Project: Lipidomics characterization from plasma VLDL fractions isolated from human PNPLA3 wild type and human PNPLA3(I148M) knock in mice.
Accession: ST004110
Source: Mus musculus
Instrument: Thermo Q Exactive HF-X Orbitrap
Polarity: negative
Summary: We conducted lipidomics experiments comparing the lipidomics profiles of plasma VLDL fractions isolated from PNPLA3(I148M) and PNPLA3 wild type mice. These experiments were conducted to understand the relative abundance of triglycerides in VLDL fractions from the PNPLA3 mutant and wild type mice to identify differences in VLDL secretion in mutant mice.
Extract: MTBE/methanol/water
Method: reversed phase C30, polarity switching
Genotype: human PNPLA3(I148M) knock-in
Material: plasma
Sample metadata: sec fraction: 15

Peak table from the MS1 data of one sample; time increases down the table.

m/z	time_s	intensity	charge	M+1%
294.954	642	9.9e4	-	-
727.601	643	1.1e5	-	-
362.876	643	6.2e4	-	-
642.807	643	5.0e4	-	-
249.118	644	1.0e5	-	-
624.859	644	6.7e4	-	-
231.048	645	5.1e4	-	-
424.888	646	1.2e5	-	-
248.730	646	1.2e5	-	-
325.184	646	8.9e4	-	-
369.879	646	8.7e4	-	-
376.068	646	8.5e4	-	-
634.883	646	4.5e4	-	-
210.884	647	1.4e5	-	-
267.068	647	9.0e4	-	-
253.145	647	6.8e4	-	-
349.873	647	6.5e4	-	-
248.830	648	1.1e5	-	-
568.893	648	1.0e5	-	-
248.938	649	1.5e5	-	-
616.871	649	8.4e4	-	-
484.955	650	7.4e4	-	-
367.135	650	6.7e4	-	-
311.169	651	9.0e4	-	-
353.955	651	7.6e4	-	-
540.924	651	5.2e4	-	-
243.060	652	8.8e4	-	-
652.829	652	8.4e4	-	-
726.646	652	8.3e4	-	-
299.098	652	8.2e4	-	-
384.949	652	7.8e4	-	-
702.588	652	7.2e4	-	-
236.930	652	7.2e4	-	-
814.602	652	6.2e4	-	-
838.948	653	7.9e4	-	-
372.127	653	6.1e4	-	-
550.945	654	6.7e4	-	-
393.943	654	5.8e4	-	-
249.118	654	9.5e4	-	-
534.931	654	6.2e4	-	-
242.177	655	9.2e4	-	-
845.590	656	1.3e5	1	60
248.932	656	1.0e5	-	-
290.120	656	7.2e4	-	-
472.936	656	6.2e4	-	-
230.041	657	7.2e4	-	-
756.943	657	4.9e4	-	-
245.989	658	8.3e4	-	-
343.124	658	7.2e4	-	-
486.952	659	6.1e4	-	-
208.073	660	8.4e4	-	-
367.135	660	7.2e4	-	-
253.145	661	6.6e4	-	-
224.985	662	1.5e5	-	-
247.794	662	9.2e4	-	-
735.583	662	6.9e4	-	-
500.907	662	6.5e4	-	-
514.921	662	4.6e4	-	-
376.068	664	7.0e4	-	-
231.048	664	6.1e4	-	-
346.997	665	7.7e4	-	-
393.944	665	7.5e4	-	-
439.416	666	7.0e4	-	-
726.646	667	7.5e4	-	-
550.881	667	7.0e4	-	-
212.965	667	6.0e4	-	-
236.930	668	1.0e5	-	-
838.949	668	9.2e4	-	-
353.955	668	7.9e4	-	-
652.829	669	8.9e4	-	-
235.919	669	8.0e4	-	-
346.860	669	6.4e4	-	-
248.729	669	1.3e5	-	-
317.097	669	4.5e4	-	-
210.884	670	1.4e5	-	-
424.888	670	1.2e5	-	-
249.214	670	1.2e5	-	-
242.177	670	9.7e4	-	-
212.979	670	9.4e4	-	-
346.884	670	8.3e4	-	-
325.184	670	7.1e4	-	-
394.891	670	5.1e4	-	-
208.073	671	1.1e5	-	-
540.857	672	7.9e4	-	-
610.843	672	7.1e4	-	-
249.964	673	7.4e4	-	-
550.945	673	6.6e4	-	-
568.893	674	1.1e5	-	-
357.116	674	6.2e4	-	-
330.112	676	9.9e4	-	-
253.145	676	5.6e4	-	-
250.981	677	1.3e5	-	-
285.909	677	6.5e4	-	-
200.919	677	5.7e4	-	-
294.954	678	8.2e4	-	-
369.103	678	7.6e4	-	-
814.602	678	6.6e4	-	-
484.955	679	7.2e4	-	-
248.829	681	9.5e4	-	-
840.947	682	7.4e4	-	-
582.882	682	6.5e4	-	-
267.068	683	8.1e4	-	-
346.998	684	6.7e4	-	-
249.964	684	9.7e4	-	-
552.943	684	7.4e4	-	-
550.945	684	6.3e4	-	-
299.098	685	8.4e4	-	-
343.124	685	7.9e4	-	-
376.068	685	7.6e4	-	-
249.119	686	9.7e4	-	-
362.941	686	7.9e4	-	-
472.936	686	6.9e4	-	-
701.585	687	1.0e5	-	-
466.944	687	9.8e4	-	-
353.955	687	9.3e4	-	-
311.169	688	8.0e4	-	-
219.098	688	7.1e4	-	-
212.965	688	7.1e4	-	-
500.906	688	5.8e4	-	-
304.914	690	6.1e4	-	-
208.049	691	5.6e4	-	-
248.729	692	1.2e5	-	-
249.214	692	1.2e5	-	-
248.830	693	1.0e5	-	-
610.843	693	8.0e4	-	-
231.049	693	5.7e4	-	-
458.895	693	4.7e4	-	-
314.909	694	1.4e5	-	-
250.981	694	1.0e5	-	-
224.983	695	1.4e5	-	-
249.964	695	8.3e4	-	-
243.060	695	8.1e4	-	-
236.930	696	1.1e5	-	-
362.876	696	9.6e4	-	-
424.888	696	7.6e4	-	-
467.448	698	5.2e4	-	-
484.955	700	8.9e4	-	-
357.117	700	6.4e4	-	-
582.909	701	6.8e4	-	-
735.582	701	6.4e4	-	-
534.931	701	6.4e4	-	-
301.525	702	6.6e4	-	-
552.943	702	6.5e4	-	-
425.401	702	6.0e4	-	-
656.823	703	1.1e5	-	-
472.936	703	5.8e4	-	-
250.160	704	1.1e5	-	-
247.795	704	8.2e4	-	-
397.369	705	8.0e4	-	-
248.826	706	8.1e4	-	-
317.097	706	7.2e4	-	-
582.883	706	5.9e4	-	-
249.964	707	8.2e4	-	-
253.145	707	6.1e4	-	-
369.103	707	5.7e4	-	-
249.214	707	1.0e5	-	-
443.151	707	5.9e4	-	-
452.923	708	1.2e5	-	-
249.117	710	9.1e4	-	-
236.106	710	5.6e4	-	-
467.448	711	5.9e4	-	-
249.023	712	1.6e5	-	-
231.048	713	7.8e4	-	-
542.855	713	7.1e4	-	-
735.583	713	5.6e4	-	-
372.127	714	6.8e4	-	-
236.929	716	1.1e5	-	-
230.041	716	7.2e4	-	-
285.909	718	6.7e4	-	-
249.964	719	1.2e5	-	-
227.028	719	6.2e4	-	-
747.613	720	1.9e5	-	-
294.954	720	8.5e4	-	-
843.594	720	6.1e4	-	-
397.369	720	5.8e4	-	-
828.564	721	1.3e5	-	-
346.997	721	9.4e4	-	-
280.090	721	8.0e4	-	-
399.960	721	6.2e4	-	-
357.117	722	8.7e4	-	-
376.068	722	8.0e4	-	-
582.882	722	7.9e4	-	-
443.151	722	6.6e4	-	-
656.823	722	1.0e5	-	-
362.876	723	8.9e4	-	-
721.587	724	1.2e5	1	54
384.948	724	8.3e4	-	-
616.870	724	7.5e4	-	-
403.093	724	6.7e4	-	-
304.914	724	6.6e4	-	-
200.919	724	5.6e4	-	-
224.983	725	1.4e5	-	-
249.964	725	1.2e5	-	-
812.629	725	1.0e5	1	72
624.859	725	8.4e4	-	-
248.827	726	1.1e5	-	-
838.948	726	8.8e4	-	-
658.820	726	5.5e4	-	-
747.568	727	1.5e5	-	-
778.639	727	1.1e5	-	-
799.610	728	1.4e5	-	-
552.943	728	1.0e5	-	-
237.076	728	8.5e4	-	-
576.883	728	6.9e4	-	-
652.829	729	8.1e4	-	-
699.619	729	7.2e4	-	-
202.918	729	5.1e4	-	-
248.730	729	1.4e5	-	-
654.826	729	1.2e5	-	-
311.169	729	7.7e4	-	-
218.078	729	5.4e4	-	-
610.842	730	5.2e4	-	-
711.654	731	1.1e5	-	-
701.586	731	1.0e5	-	-
250.981	731	8.5e4	-	-
245.989	731	8.0e4	-	-
735.583	731	7.4e4	-	-
814.602	731	7.2e4	-	-
590.832	732	1.7e5	-	-
568.892	732	1.6e5	-	-
570.826	732	1.6e5	-	-
471.943	732	1.3e5	-	-
453.432	732	1.1e5	-	-
539.865	732	1.0e5	-	-
502.881	732	9.4e4	-	-
498.971	732	9.3e4	-	-
236.930	732	7.9e4	-	-
325.184	732	6.1e4	-	-
508.869	733	1.9e5	-	-
517.922	733	1.5e5	-	-
474.908	733	1.4e5	-	-
485.958	733	1.4e5	-	-
424.934	733	1.3e5	-	-
496.851	733	1.2e5	-	-
602.852	733	1.2e5	-	-
358.086	733	1.0e5	-	-
438.949	733	9.8e4	-	-
397.369	733	9.4e4	-	-
582.844	733	8.1e4	-	-
585.843	733	6.5e4	-	-
727.602	734	1.0e5	-	-
544.852	734	8.0e4	-	-
624.794	734	7.4e4	-	-
544.828	734	6.7e4	-	-
574.796	734	5.5e4	-	-
532.932	735	1.9e5	-	-
458.956	735	1.8e5	-	-
504.876	735	1.8e5	-	-
564.896	735	1.7e5	-	-
454.901	735	1.6e5	-	-
357.064	735	1.6e5	-	-
538.837	735	1.5e5	-	-
688.958	735	1.3e5	-	-
342.053	735	1.2e5	-	-
413.091	735	1.2e5	-	-
690.956	735	9.7e4	-	-
524.908	735	8.7e4	-	-
345.983	735	6.2e4	-	-
542.830	736	1.5e5	-	-
425.401	736	1.5e5	-	-
528.814	736	1.4e5	-	-
253.145	736	1.3e5	-	-
558.869	736	1.3e5	-	-
600.854	736	1.2e5	-	-
249.117	736	1.2e5	-	-
434.981	736	1.1e5	-	-
844.949	736	1.1e5	-	-
770.963	736	1.1e5	-	-
510.866	736	1.0e5	-	-
524.820	736	1.0e5	-	-
262.990	736	9.7e4	-	-
436.978	736	8.4e4	-	-
290.120	736	8.3e4	-	-
300.082	736	7.8e4	-	-
411.385	736	7.0e4	-	-
224.986	737	1.5e5	-	-
530.935	737	1.5e5	-	-
526.817	737	1.5e5	-	-
422.937	737	1.2e5	-	-
576.816	737	1.0e5	-	-
488.949	737	1.0e5	-	-
496.974	737	8.9e4	-	-
483.443	737	8.1e4	-	-
592.829	737	6.9e4	-	-
450.994	737	6.9e4	-	-
208.073	738	1.6e5	-	-
540.834	738	1.3e5	-	-
622.796	738	1.2e5	-	-
555.878	738	1.1e5	-	-
620.800	738	9.8e4	-	-
239.067	738	8.6e4	-	-
236.106	738	8.5e4	-	-
918.616	738	8.2e4	-	-
218.078	738	7.7e4	-	-
248.832	738	6.9e4	-	-
301.526	738	5.7e4	-	-
400.109	738	5.3e4	-	-
566.893	738	1.8e5	-	-
722.617	738	1.6e5	1	49
443.151	738	9.9e4	-	-
488.862	738	9.8e4	-	-
355.087	738	9.6e4	-	-
474.933	738	9.5e4	-	-
462.889	738	8.2e4	-	-
537.868	738	8.2e4	-	-
200.919	738	5.6e4	-	-
507.877	738	5.3e4	-	-
534.930	739	1.4e5	-	-
455.411	739	1.1e5	-	-
242.177	739	1.1e5	-	-
250.161	739	1.1e5	-	-
483.961	739	1.0e5	-	-
814.602	739	8.6e4	-	-
772.959	739	7.3e4	-	-
232.932	739	6.6e4	-	-
278.111	739	6.3e4	-	-
359.108	740	1.8e5	-	-
343.124	740	1.7e5	-	-
726.645	740	1.1e5	-	-
455.152	740	9.4e4	-	-
292.091	740	8.1e4	-	-
590.898	740	7.9e4	-	-
209.154	740	7.5e4	-	-
249.964	741	1.3e5	-	-
876.524	741	1.1e5	-	-
249.214	741	1.0e5	-	-
386.130	741	8.9e4	-	-
642.807	741	8.2e4	-	-
793.631	741	7.1e4	-	-
245.989	741	7.0e4	-	-
427.157	741	5.8e4	-	-
654.826	742	1.6e5	-	-
457.167	742	8.4e4	-	-
239.903	742	5.3e4	-	-
552.942	743	1.3e5	-	-
616.871	743	9.4e4	-	-
540.924	743	7.1e4	-	-
304.914	744	8.3e4	-	-
582.909	744	7.6e4	-	-
346.998	745	9.2e4	-	-
371.901	745	6.0e4	-	-
280.090	746	9.4e4	-	-
610.843	746	6.9e4	-	-
249.964	747	1.5e5	-	-
640.811	747	9.6e4	-	-
300.081	747	9.2e4	-	-
353.955	747	8.6e4	-	-
301.524	747	6.7e4	-	-
762.509	747	1.4e5	-	-
231.048	747	7.1e4	-	-
393.944	747	6.5e4	-	-
840.946	749	7.3e4	-	-
212.965	749	6.8e4	-	-
219.098	749	4.9e4	-	-
756.946	751	6.6e4	-	-
249.010	752	1.9e5	-	-
200.919	752	6.7e4	-	-
638.813	752	5.5e4	-	-
358.087	752	5.4e4	-	-
202.918	753	6.9e4	-	-
209.154	753	6.1e4	-	-
249.214	754	1.1e5	-	-
384.948	754	7.8e4	-	-
235.919	754	5.2e4	-	-
481.464	755	5.8e4	-	-
249.120	756	8.7e4	-	-
701.585	756	6.6e4	-	-
540.924	756	5.4e4	-	-
514.894	756	8.8e4	-	-
467.448	756	6.6e4	-	-
852.577	757	9.2e4	-	-
421.943	757	6.0e4	-	-
735.582	758	6.9e4	-	-
208.049	758	6.7e4	-	-
514.922	758	6.6e4	-	-
710.650	759	6.0e4	-	-
446.907	761	1.7e5	-	-
562.875	761	1.6e5	-	-
719.587	761	7.9e4	-	-
303.914	761	7.6e4	-	-
314.909	761	7.2e4	-	-
411.384	762	6.8e4	-	-
393.944	762	6.5e4	-	-
649.554	763	1.1e5	-	-
230.041	763	8.6e4	-	-
472.936	763	5.7e4	-	-
248.936	764	1.5e5	-	-
262.990	764	8.4e4	-	-
403.093	764	7.5e4	-	-
652.829	764	9.5e4	-	-
467.448	764	6.6e4	-	-
249.215	765	8.2e4	-	-
249.116	766	7.7e4	-	-
638.813	766	6.2e4	-	-
292.091	766	5.4e4	-	-
610.843	767	7.9e4	-	-
250.161	768	9.7e4	-	-
278.111	768	7.0e4	-	-
770.961	768	6.6e4	-	-
455.152	769	6.9e4	-	-
